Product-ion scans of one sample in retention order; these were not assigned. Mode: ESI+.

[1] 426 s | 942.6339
89.054 6 | 131.069 10 | 133.082 37 | 165.088 6 | 175.095 14 | 177.109 31 | 179.101 4 | 203.133 4 | 209.112 5 | 219.121 8 | 247.201 19 | 291.227 48 | 292.232 7 | 317.243 6 | 335.255 20 | 365.133 13 | 599.022 4 | 661.390 3 | 925.604 15 | 926.616 11 | 927.599 4 | 942.635 100

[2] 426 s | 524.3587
105.030 30 | 163.072 70 | 164.075 7 | 293.118 14 | 294.119 5 | 354.136 61 | 355.138 22 | 365.119 5 | 383.134 9 | 487.157 100 | 488.161 45 | 489.161 20 | 490.160 4

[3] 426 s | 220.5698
105.029 69 | 106.033 9 | 147.979 4 | 160.987 16 | 165.988 8 | 178.998 22 | 197.009 49 | 199.044 8 | 215.020 100 | 216.026 11

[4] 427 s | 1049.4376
707.291 100 | 708.297 36 | 709.293 13 | 725.304 8 | 726.309 6

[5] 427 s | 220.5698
77.044 4 | 105.030 93 | 106.034 5 | 106.071 4 | 117.000 7 | 147.978 8 | 160.989 19 | 161.099 6 | 179.000 25 | 181.034 7 | 184.001 7 | 197.009 62 | 198.009 5 | 199.043 6 | 202.011 10 | 209.058 4 | 215.019 100 | 216.025 4

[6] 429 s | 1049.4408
365.136 7 | 705.334 17 | 706.330 7 | 707.291 100 | 708.299 37 | 709.305 14 | 710.279 5 | 723.331 6 | 725.303 17 | 726.298 6

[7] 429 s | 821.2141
133.081 5 | 163.071 9 | 261.222 6 | 365.133 39 | 375.042 14 | 479.067 38 | 480.068 11 | 481.067 5 | 497.078 100 | 498.080 33 | 499.070 7

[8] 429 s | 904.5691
115.070 6 | 163.074 5 | 247.214 5 | 282.125 6 | 365.128 23 | 366.138 10 | 487.300 7 | 531.383 5 | 559.414 5 | 561.116 5 | 561.328 6 | 562.092 6 | 573.296 6 | 605.152 6 | 607.276 6 | 652.802 5 | 662.798 5 | 834.382 6 | 870.466 5 | 891.557 5 | 900.599 9 | 904.572 100

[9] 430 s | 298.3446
81.065 5 | 93.066 7 | 103.054 4 | 132.052 4 | 156.168 6 | 158.186 37 | 159.193 6 | 179.003 4 | 184.133 4 | 184.203 9 | 186.218 38 | 187.241 7 | 199.038 5 | 215.021 6 | 221.065 5 | 221.223 5 | 237.108 4 | 240.075 5 | 298.343 100

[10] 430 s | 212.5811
95.077 9 | 105.028 82 | 106.035 7 | 121.034 6 | 126.049 9 | 145.007 6 | 149.057 25 | 150.050 11 | 152.042 7 | 163.019 30 | 173.019 19 | 181.029 22 | 182.966 8 | 183.997 8 | 197.019 8 | 199.018 10 | 199.042 100 | 200.048 20 | 201.043 22 | 203.050 7 | 203.066 10 | 204.013 8

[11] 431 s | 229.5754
76.970 5 | 105.014 4 | 105.029 32 | 106.032 7 | 147.978 4 | 160.988 17 | 165.992 9 | 179.000 25 | 197.008 30 | 202.015 13 | 214.970 6 | 215.021 100 | 216.023 8

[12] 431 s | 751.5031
89.053 16 | 133.084 41 | 163.071 16 | 165.086 14 | 177.109 31 | 221.137 23 | 247.200 10 | 291.224 17 | 305.239 23 | 309.190 10 | 337.743 20 | 353.216 11 | 365.138 56 | 407.171 9 | 409.159 28 | 411.125 100 | 412.129 24 | 413.121 20 | 415.255 13 | 711.953 16 | 747.551 13 | 749.496 40

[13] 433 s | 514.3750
87.041 9 | 89.055 19 | 105.029 10 | 127.145 8 | 133.082 100 | 159.097 9 | 163.073 22 | 177.107 67 | 221.136 24 | 265.165 9 | 283.174 15 | 289.160 19 | 309.190 8 | 327.200 10 | 333.192 11 | 362.135 18 | 365.141 12 | 377.210 9 | 495.379 12 | 496.386 10 | 503.135 20 | 505.140 10

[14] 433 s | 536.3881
89.055 28 | 105.029 20 | 127.143 9 | 133.082 100 | 163.072 25 | 164.072 10 | 166.088 12 | 175.093 9 | 177.109 82 | 178.110 10 | 221.138 14 | 223.143 11 | 241.211 15 | 283.174 9 | 301.107 29 | 337.229 9 | 362.132 28 | 363.124 9 | 365.132 13 | 503.133 25 | 504.133 11 | 522.140 10

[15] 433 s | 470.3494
83.109 10 | 89.055 33 | 111.116 10 | 117.087 9 | 121.065 8 | 131.072 9 | 133.081 100 | 143.077 7 | 163.072 13 | 177.110 40 | 195.119 8 | 221.137 13 | 228.197 8 | 261.067 7 | 283.170 22 | 311.195 9 | 317.213 7 | 365.129 9 | 366.144 13 | 411.130 7 | 419.231 16 | 453.281 10

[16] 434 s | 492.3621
89.055 27 | 125.094 20 | 133.083 73 | 134.092 18 | 144.070 19 | 163.076 13 | 165.087 15 | 177.109 100 | 188.098 17 | 221.138 22 | 223.078 14 | 239.148 16 | 243.115 14 | 265.161 29 | 279.123 17 | 283.173 22 | 289.160 20 | 333.183 34 | 337.207 19 | 465.382 14 | 481.269 17 | 489.331 20

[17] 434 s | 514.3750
85.098 10 | 89.055 18 | 133.082 88 | 144.070 8 | 163.069 13 | 171.059 11 | 173.073 10 | 177.109 100 | 221.136 8 | 243.146 9 | 261.106 10 | 265.163 11 | 289.156 8 | 315.286 8 | 327.199 27 | 333.183 10 | 362.129 8 | 366.136 10 | 495.384 17 | 503.126 13 | 505.864 12 | 512.317 11

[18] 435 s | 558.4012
87.041 14 | 133.081 100 | 144.070 13 | 149.058 49 | 163.072 51 | 177.107 97 | 183.207 12 | 188.100 13 | 199.126 18 | 210.115 13 | 221.135 20 | 261.214 12 | 283.174 20 | 355.213 12 | 365.155 48 | 371.219 18 | 435.338 12 | 449.354 21 | 526.457 12 | 539.409 30 | 543.468 24 | 556.436 13

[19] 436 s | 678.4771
291.228 5 | 337.103 29 | 338.105 7 | 365.134 100 | 366.138 21

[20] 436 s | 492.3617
89.054 31 | 111.066 9 | 127.143 9 | 131.065 15 | 133.081 100 | 135.114 10 | 163.109 11 | 175.090 9 | 177.108 72 | 195.129 8 | 210.095 9 | 221.137 50 | 223.153 9 | 241.211 13 | 265.165 18 | 277.211 9 | 283.179 13 | 301.110 11 | 333.185 14 | 397.240 9 | 443.304 10 | 489.320 18

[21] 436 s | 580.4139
89.055 13 | 117.088 16 | 133.083 100 | 149.056 10 | 166.089 22 | 175.098 10 | 177.109 87 | 183.211 19 | 219.121 16 | 221.136 26 | 239.143 10 | 241.214 21 | 261.225 12 | 265.163 14 | 283.170 13 | 301.139 11 | 327.206 12 | 333.189 15 | 353.227 14 | 362.231 10 | 365.136 17 | 375.193 13

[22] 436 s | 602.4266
133.082 25 | 177.109 10 | 221.136 11 | 261.107 19 | 283.172 4 | 301.138 4 | 365.134 100 | 366.137 25 | 385.347 5

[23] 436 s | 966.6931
89.054 5 | 117.090 14 | 118.099 5 | 133.082 33 | 161.112 5 | 175.095 5 | 177.109 31 | 177.143 4 | 183.206 14 | 221.133 14 | 223.150 5 | 283.175 6 | 309.197 6 | 315.281 15 | 342.184 5 | 367.200 5 | 429.227 6 | 441.265 5 | 459.232 5 | 949.672 23 | 950.668 6 | 966.691 100

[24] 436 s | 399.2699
103.037 4 | 105.030 4 | 113.019 4 | 121.099 3 | 123.004 37 | 124.007 4 | 141.014 39 | 147.115 3 | 150.999 6 | 159.024 11 | 169.013 12 | 187.018 9 | 188.022 4 | 261.095 4 | 296.288 4 | 337.203 3 | 339.236 4 | 341.225 4 | 346.280 4 | 355.211 4 | 397.290 22 | 399.269 100

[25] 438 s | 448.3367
89.055 25 | 133.082 77 | 155.094 7 | 173.076 7 | 173.094 11 | 177.110 100 | 178.113 12 | 221.133 26 | 239.150 7 | 265.159 11 | 283.100 8 | 283.171 14 | 292.091 7 | 299.188 7 | 309.187 7 | 333.191 9 | 353.211 11 | 371.222 12 | 375.195 14 | 379.134 7 | 415.249 10 | 433.193 17

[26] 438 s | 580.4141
89.056 46 | 133.082 99 | 134.083 11 | 149.063 12 | 175.094 24 | 177.108 100 | 178.115 29 | 188.084 10 | 221.137 31 | 241.214 21 | 267.156 10 | 289.161 14 | 301.139 77 | 309.188 13 | 315.284 22 | 323.238 11 | 333.182 11 | 337.096 34 | 365.132 40 | 398.238 10 | 419.216 15 | 567.414 11

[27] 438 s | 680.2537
337.103 43 | 338.106 8 | 365.133 100 | 366.137 23

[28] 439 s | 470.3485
87.038 10 | 89.056 28 | 125.091 8 | 131.066 11 | 133.082 100 | 134.085 13 | 144.076 7 | 149.057 22 | 166.087 10 | 177.111 34 | 178.113 13 | 221.135 11 | 239.145 11 | 251.052 10 | 261.102 9 | 269.062 13 | 283.176 21 | 289.159 15 | 327.199 7 | 375.198 10 | 459.275 9 | 467.335 9

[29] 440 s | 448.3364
89.055 20 | 105.031 12 | 118.092 5 | 131.068 12 | 133.082 64 | 134.079 5 | 136.119 5 | 149.057 100 | 150.058 7 | 163.071 19 | 175.096 6 | 177.111 30 | 193.083 9 | 193.162 5 | 221.058 5 | 221.135 10 | 232.122 4 | 239.146 8 | 283.177 4 | 327.192 6 | 333.191 6 | 433.188 10

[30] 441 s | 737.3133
261.104 12 | 337.102 100 | 338.108 15 | 363.200 4 | 379.151 10 | 381.129 8 | 423.196 88 | 424.201 17

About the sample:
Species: Homo sapiens
MS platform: maXis
Study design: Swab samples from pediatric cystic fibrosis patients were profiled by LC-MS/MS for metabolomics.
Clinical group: pediatric cystic fibrosis
Method: maXis LC-MS/MS
Project: Pediatric CF samples
Keywords: Cystic fibrosis, pediatric
